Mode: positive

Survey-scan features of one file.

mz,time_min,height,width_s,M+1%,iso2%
714.712,17.16,2.3e1,5,-,-
704.706,17.17,3.6e1,8,-,-
549.518,17.17,3.1e1,5,-,-
102.095,17.17,3.0e1,12,-,-
698.668,17.17,2.6e1,4,-,-
533.489,17.17,2.3e1,4,-,-
742.728,17.17,1.6e1,6,-,-
647.627,17.17,3.6e1,5,-,-
701.699,17.17,1.7e1,4,-,-
638.672,17.18,4.2e1,5,-,-
617.594,17.18,3.5e1,8,-,-
158.974,17.18,2.4e1,4,-,-
689.662,17.18,2.3e1,6,-,-
146.987,17.19,4.4e1,11,-,-
487.379,17.19,2.9e1,5,-,-
111.023,17.19,1.8e1,14,-,-
656.612,17.20,3.0e1,9,-,-
522.512,17.20,2.9e1,4,-,-
355.297,17.20,2.5e1,4,-,-
182.195,17.21,4.2e1,8,-,-
583.609,17.21,3.5e1,10,-,-
512.534,17.21,3.4e1,14,-,-
526.428,17.21,2.5e1,4,-,-
406.336,17.21,1.7e1,2,-,-
735.723,17.21,1.4e1,4,-,-
770.771,17.21,1.1e1,5,-,-
577.547,17.22,3.4e1,4,-,-
551.547,17.22,3.1e1,6,-,-
399.324,17.22,3.0e1,9,-,-
226.961,17.22,2.8e1,6,-,-
532.479,17.22,2.3e1,3,-,-
721.730,17.22,2.0e1,10,-,-
599.634,17.22,1.5e1,3,-,-
628.591,17.23,3.8e1,7,-,-
649.642,17.23,3.6e1,3,-,-
563.550,17.23,3.2e1,7,-,-
560.517,17.23,3.1e1,4,-,-
441.310,17.23,2.9e1,11,-,-
587.536,17.23,2.9e1,5,-,-
521.483,17.23,2.5e1,8,-,-
641.599,17.23,2.3e1,2,-,-
734.737,17.23,2.0e1,7,-,-
483.471,17.23,1.4e1,8,-,-
537.526,17.23,3.4e1,16,-,-
575.540,17.23,2.9e1,7,-,-
509.498,17.23,1.7e1,3,-,-
724.728,17.23,1.4e1,4,-,-
609.628,17.24,4.0e1,4,-,-
615.555,17.24,3.3e1,4,-,-
696.666,17.24,2.4e1,3,-,-
519.471,17.24,1.8e1,3,-,-
354.300,17.24,1.2e1,4,-,-
443.340,17.25,3.9e1,12,-,-
668.635,17.25,3.5e1,7,-,-
567.561,17.25,3.2e1,4,-,-
217.111,17.25,2.6e1,5,-,-
111.023,17.25,1.3e1,3,-,-
531.408,17.26,3.8e1,9,-,-
670.631,17.26,3.7e1,14,-,-
589.549,17.26,3.5e1,10,-,-
680.709,17.26,3.4e1,3,-,-
265.970,17.26,3.1e1,9,-,-
510.500,17.26,3.0e1,9,-,-
555.584,17.26,2.3e1,5,-,-
532.377,17.26,9.1e0,4,-,-
536.526,17.27,4.0e1,11,-,-
688.672,17.27,3.6e1,5,-,-
535.515,17.27,2.9e1,5,-,-
215.132,17.27,2.3e1,5,-,-
406.342,17.27,1.5e1,8,-,-
767.750,17.27,1.1e1,4,-,-
537.512,17.28,3.2e1,7,-,-
601.557,17.28,3.1e1,4,-,-
575.426,17.28,2.0e1,4,-,-
663.459,17.28,1.7e1,6,-,-
577.566,17.28,4.3e1,4,-,-
617.579,17.28,3.9e1,4,-,-
510.509,17.28,2.9e1,5,-,-
649.653,17.28,2.8e1,2,-,-
523.514,17.28,2.5e1,4,-,-
494.475,17.28,2.0e1,4,-,-
250.185,17.28,1.5e1,2,-,-
517.455,17.28,1.4e1,5,-,-
581.594,17.29,3.9e1,5,-,-
534.503,17.29,3.6e1,10,-,-
526.551,17.29,3.0e1,8,-,-
533.483,17.29,2.6e1,4,-,-
661.643,17.29,2.6e1,4,-,-
710.712,17.29,2.4e1,4,-,-
687.656,17.29,2.3e1,4,-,-
555.571,17.29,1.8e1,4,-,-
257.142,17.29,1.1e1,5,-,-
635.634,17.30,4.3e1,5,-,-
702.694,17.30,3.6e1,5,-,-
508.497,17.30,2.8e1,5,-,-
691.685,17.30,2.8e1,4,-,-
102.096,17.30,2.5e1,4,-,-
506.466,17.30,2.4e1,4,-,-
701.685,17.30,1.8e1,7,-,-
583.595,17.31,3.3e1,5,-,-
546.510,17.31,2.3e1,4,-,-
698.661,17.32,2.8e1,10,-,-
496.490,17.32,2.6e1,5,-,-
699.642,17.32,1.7e1,5,-,-
124.090,17.32,1.2e1,8,-,-
146.987,17.33,3.9e1,8,-,-
553.569,17.33,3.7e1,6,-,-
730.728,17.33,2.7e1,5,-,-
587.542,17.33,2.7e1,5,-,-
672.642,17.34,4.1e1,12,-,-
614.555,17.34,3.7e1,6,-,-
600.558,17.34,3.4e1,16,-,-
724.700,17.34,2.2e1,5,-,-
701.674,17.34,2.1e1,8,-,-
391.303,17.34,1.9e1,5,-,-
712.688,17.34,1.8e1,5,-,-
557.608,17.34,1.1e1,3,-,-
339.351,17.34,3.0e1,8,-,-
158.970,17.34,2.7e1,17,-,-
572.531,17.34,2.2e1,4,-,-
438.391,17.34,1.4e1,6,-,-
559.508,17.35,2.4e1,7,-,-
542.563,17.35,1.6e1,5,-,-
136.031,17.35,1.4e1,5,-,-
393.306,17.35,1.1e1,4,-,-
304.977,17.35,1.1e1,9,-,-
775.761,17.35,9.1e0,4,-,-
607.600,17.36,4.3e1,3,-,-
631.611,17.36,3.8e1,6,-,-
647.639,17.36,3.7e1,6,-,-
603.577,17.36,3.4e1,5,-,-
669.625,17.36,2.4e1,4,-,-
729.695,17.36,1.3e1,5,-,-
690.692,17.37,3.9e1,4,-,-
518.474,17.37,1.9e1,5,-,-
170.104,17.37,1.1e1,7,-,-
547.509,17.38,3.3e1,5,-,-
716.693,17.38,3.1e1,8,-,-
629.576,17.38,2.9e1,5,-,-
129.994,17.38,2.0e1,13,-,-
694.686,17.39,3.4e1,4,-,-
639.563,17.39,2.2e1,5,-,-
538.535,17.39,4.3e1,4,-,-
524.527,17.39,3.8e1,15,-,-
575.534,17.39,3.6e1,9,-,-
549.522,17.39,3.5e1,6,-,-
528.554,17.40,2.0e1,7,-,-
748.659,17.40,9.7e0,4,-,-
748.789,17.41,9.1e0,4,-,-
602.573,17.42,4.2e1,5,-,-
581.593,17.42,3.8e1,6,-,-
588.551,17.42,3.8e1,5,-,-
586.534,17.42,2.6e1,9,-,-
655.580,17.42,1.4e1,4,-,-
543.479,17.42,1.2e1,3,-,-
677.696,17.43,2.7e1,5,-,-
584.516,17.43,2.5e1,3,-,-
571.484,17.43,1.6e1,4,-,-
183.207,17.43,6.3e0,5,-,-
674.664,17.44,3.9e1,6,-,-
614.574,17.44,3.9e1,6,-,-
508.496,17.44,2.6e1,4,-,-
518.487,17.44,2.1e1,8,-,-
759.701,17.44,1.1e1,3,-,-
753.715,17.44,1.0e1,5,-,-
630.597,17.45,4.3e1,5,-,-
579.576,17.45,4.2e1,5,-,-
574.540,17.45,3.8e1,5,-,-
536.519,17.45,3.6e1,6,-,-
615.570,17.45,3.5e1,13,-,-
625.653,17.45,2.7e1,4,-,-
521.490,17.45,2.1e1,9,-,-
506.471,17.45,1.8e1,4,-,-
683.619,17.45,1.7e1,5,-,-
723.714,17.45,1.3e1,6,-,-
539.554,17.45,3.0e1,6,-,-
520.494,17.45,2.9e1,7,-,-
679.682,17.45,2.7e1,5,-,-
657.625,17.45,2.1e1,4,-,-
585.523,17.45,2.1e1,4,-,-
102.094,17.45,1.9e1,12,-,-
527.559,17.45,1.7e1,8,-,-
649.644,17.46,2.9e1,3,-,-
724.712,17.46,2.0e1,5,-,-
653.575,17.46,1.2e1,5,-,-
111.022,17.46,1.1e1,10,-,-
510.518,17.47,3.3e1,4,-,-
551.544,17.47,3.2e1,19,-,-
523.506,17.47,2.6e1,9,-,-
494.472,17.47,1.6e1,4,-,-
702.681,17.48,3.6e1,4,-,-
587.547,17.48,2.4e1,3,-,-
684.636,17.48,2.4e1,9,-,-
129.995,17.48,2.3e1,5,-,-
673.651,17.48,2.3e1,3,-,-
304.986,17.48,1.7e1,5,-,-
570.618,17.48,1.5e1,5,-,-
509.483,17.49,2.1e1,7,-,-
528.556,17.49,2.0e1,3,-,-
331.217,17.49,1.9e1,14,-,-
489.423,17.49,1.1e1,5,-,-
633.618,17.50,4.2e1,7,-,-
629.580,17.50,2.9e1,11,-,-
124.089,17.50,1.4e1,9,-,-
506.460,17.50,1.3e1,3,-,-
573.513,17.50,2.8e1,5,-,-
486.523,17.50,1.2e1,5,-,-
359.250,17.50,1.2e1,3,-,-
273.173,17.51,4.1e1,10,-,-
692.704,17.51,3.9e1,8,-,-
656.620,17.51,3.4e1,9,-,-
466.438,17.51,1.2e1,5,-,-
562.545,17.52,3.8e1,6,-,-
700.664,17.52,3.6e1,4,-,-
672.649,17.52,3.5e1,7,-,-
601.546,17.52,2.9e1,5,-,-
561.534,17.52,2.8e1,13,-,-
507.482,17.52,1.9e1,5,-,-
102.098,17.52,1.8e1,5,-,-
748.781,17.52,1.6e1,4,-,-
705.669,17.52,1.4e1,4,-,-
751.553,17.52,8.0e0,5,-,-
635.638,17.53,3.6e1,7,-,-
551.534,17.53,2.7e1,4,-,-
229.151,17.53,2.0e1,5,-,-
525.535,17.53,1.6e1,4,-,-
524.524,17.54,4.3e1,9,-,-
659.630,17.54,3.1e1,5,-,-
574.548,17.54,3.0e1,4,-,-
534.503,17.54,2.9e1,6,-,-
537.524,17.54,2.9e1,6,-,-
641.575,17.54,2.8e1,5,-,-
575.412,17.54,1.8e1,4,-,-
579.568,17.55,3.8e1,4,-,-
613.559,17.55,2.8e1,5,-,-
304.979,17.55,1.2e1,4,-,-
522.510,17.56,3.0e1,7,-,-
589.562,17.56,2.7e1,5,-,-
629.595,17.56,2.3e1,5,-,-
542.582,17.56,1.2e1,6,-,-
560.535,17.56,3.0e1,5,-,-
508.483,17.56,2.6e1,5,-,-
535.504,17.56,2.3e1,9,-,-
527.543,17.56,1.6e1,3,-,-
543.478,17.56,1.5e1,4,-,-
480.460,17.56,1.2e1,4,-,-
588.550,17.57,3.9e1,5,-,-
680.711,17.57,3.5e1,5,-,-
637.656,17.57,2.7e1,11,-,-
528.543,17.57,1.8e1,5,-,-
569.855,17.57,1.1e1,5,-,-
491.455,17.57,9.1e0,4,-,-
686.661,17.58,2.7e1,5,-,-
711.681,17.58,1.5e1,5,-,-
715.705,17.58,1.5e1,4,-,-
149.031,17.58,1.0e1,4,-,-
589.558,17.59,3.4e1,7,-,-
694.686,17.59,3.2e1,5,-,-
628.581,17.59,3.0e1,4,-,-
575.552,17.59,2.2e1,5,-,-
128.150,17.59,2.1e1,4,-,-
579.579,17.60,3.0e1,5,-,-
597.618,17.60,2.3e1,5,-,-
590.577,17.61,4.4e1,6,-,-
574.539,17.61,2.9e1,5,-,-
326.894,17.61,2.3e1,5,-,-
145.995,17.61,2.1e1,5,-,-
766.738,17.61,1.9e1,5,-,-
504.457,17.61,1.4e1,4,-,-
401.958,17.61,2.8e1,4,-,-
556.593,17.61,2.4e1,6,-,-
559.504,17.61,2.2e1,14,-,-
145.989,17.62,2.0e1,12,-,-
517.459,17.62,1.3e1,6,-,-
557.484,17.63,2.8e1,5,-,-
572.526,17.63,2.7e1,3,-,-
704.723,17.63,2.5e1,4,-,-
728.713,17.63,2.5e1,5,-,-
487.371,17.63,2.3e1,6,-,-
877.856,17.63,1.8e1,3,-,-
688.671,17.64,4.3e1,10,-,-
487.384,17.64,1.9e1,6,-,-
229.145,17.64,1.9e1,8,-,-
509.496,17.64,1.7e1,3,-,-
870.783,17.65,2.6e1,3,-,-
701.703,17.65,2.2e1,5,-,-
690.693,17.66,3.9e1,4,-,-
536.519,17.66,3.6e1,6,-,-
537.930,17.66,3.1e1,5,-,-
741.882,17.66,2.8e1,5,-,-
705.851,17.66,1.7e1,7,-,-
672.642,17.67,3.8e1,5,-,-
716.713,17.67,3.0e1,7,-,-
601.553,17.67,3.0e1,4,-,-
974.839,17.67,2.5e1,4,-,-
570.604,17.67,2.1e1,4,-,-
909.806,17.67,1.3e1,5,-,-
534.510,17.67,3.8e1,5,-,-
615.562,17.67,3.5e1,7,-,-
530.849,17.67,2.6e1,12,-,-
710.668,17.67,2.2e1,4,-,-
742.710,17.67,1.8e1,4,-,-
583.475,17.67,1.4e1,4,-,-
605.903,17.68,3.4e1,4,-,-
642.607,17.68,3.0e1,7,-,-
585.518,17.68,3.0e1,5,-,-
496.492,17.68,2.3e1,8,-,-
518.476,17.68,1.3e1,4,-,-
804.783,17.68,1.3e1,3,-,-
560.528,17.69,3.9e1,13,-,-
401.951,17.69,3.3e1,11,-,-
720.729,17.69,3.1e1,8,-,-
520.480,17.69,2.9e1,6,-,-
653.693,17.69,2.1e1,6,-,-
623.516,17.69,1.6e1,5,-,-
654.613,17.70,4.4e1,10,-,-
567.571,17.70,4.0e1,16,-,-
605.587,17.70,3.8e1,3,-,-
469.933,17.70,3.6e1,13,-,-
663.653,17.70,3.5e1,8,-,-
599.546,17.70,3.2e1,3,-,-
670.625,17.70,3.2e1,4,-,-
559.515,17.70,2.8e1,8,-,-
611.522,17.70,1.9e1,4,-,-
683.647,17.70,1.9e1,4,-,-
695.627,17.70,1.7e1,6,-,-
482.493,17.70,1.6e1,5,-,-
530.483,17.70,1.6e1,5,-,-
102.095,17.70,1.6e1,4,-,-
616.589,17.71,4.2e1,5,-,-
105.959,17.72,4.2e1,7,-,-
536.533,17.72,3.6e1,7,-,-
700.670,17.72,3.4e1,9,-,-
508.496,17.72,2.8e1,8,-,-
557.497,17.72,1.9e1,3,-,-
486.514,17.72,1.3e1,6,-,-
638.665,17.72,4.3e1,5,-,-
657.609,17.72,3.5e1,7,-,-
520.491,17.72,2.8e1,11,-,-
537.519,17.72,2.5e1,4,-,-
699.609,17.72,2.1e1,5,-,-
595.607,17.73,4.4e1,7,-,-
588.543,17.73,4.1e1,5,-,-
706.711,17.73,3.7e1,4,-,-
661.638,17.73,3.4e1,8,-,-
561.531,17.73,2.8e1,5,-,-
668.595,17.73,2.2e1,6,-,-
393.318,17.73,1.2e1,4,-,-
577.555,17.74,4.3e1,8,-,-
574.542,17.74,4.1e1,5,-,-
524.523,17.74,3.9e1,6,-,-
589.549,17.74,3.7e1,6,-,-
522.506,17.74,3.1e1,4,-,-
543.490,17.74,2.3e1,6,-,-
671.616,17.74,2.0e1,4,-,-
563.536,17.75,3.7e1,2,-,-
548.518,17.75,3.6e1,6,-,-
558.496,17.75,2.0e1,4,-,-
742.704,17.75,1.8e1,5,-,-
565.565,17.76,3.9e1,4,-,-
586.544,17.76,2.7e1,4,-,-
535.504,17.76,2.5e1,7,-,-
525.538,17.76,2.0e1,3,-,-
475.412,17.76,1.1e1,6,-,-
526.539,17.77,4.0e1,3,-,-
626.669,17.77,2.1e1,4,-,-
631.605,17.77,3.9e1,3,-,-
583.608,17.78,2.5e1,6,-,-
102.133,17.79,1.8e1,3,-,-
259.159,17.79,1.2e1,6,-,-
178.998,17.82,3.2e1,4,-,-
439.818,17.83,2.8e1,4,-,-
328.899,17.83,2.2e1,5,-,-
391.802,17.84,3.3e1,3,-,-
147.972,17.84,3.3e1,4,-,-
268.903,17.84,2.4e1,3,-,-
158.012,17.85,1.8e1,5,-,-
131.981,17.85,1.4e1,4,-,-
353.846,17.86,2.2e1,4,-,-
358.824,17.87,4.1e1,5,-,-
473.722,17.87,8.3e0,4,-,-
212.893,17.88,1.5e1,4,-,-
413.757,17.88,1.2e1,3,-,-
510.704,17.88,7.1e0,3,-,-
166.995,17.88,1.7e1,4,-,-
377.800,17.88,1.6e1,4,-,-
139.929,17.88,1.6e1,5,-,-
452.808,17.88,7.1e0,5,-,-
293.870,17.89,4.4e1,5,-,-
112.964,17.89,4.3e1,5,-,-
214.899,17.89,2.7e1,5,-,-
443.763,17.89,1.7e1,4,-,-
349.815,17.89,1.3e1,4,-,-
153.988,17.90,2.4e1,5,-,-
412.763,17.90,1.3e1,4,-,-
260.893,17.91,2.2e1,3,-,-
420.793,17.92,3.6e1,5,-,-
125.964,17.92,1.2e1,5,-,-
325.828,17.92,1.0e1,4,-,-
229.869,17.92,1.0e1,3,-,-
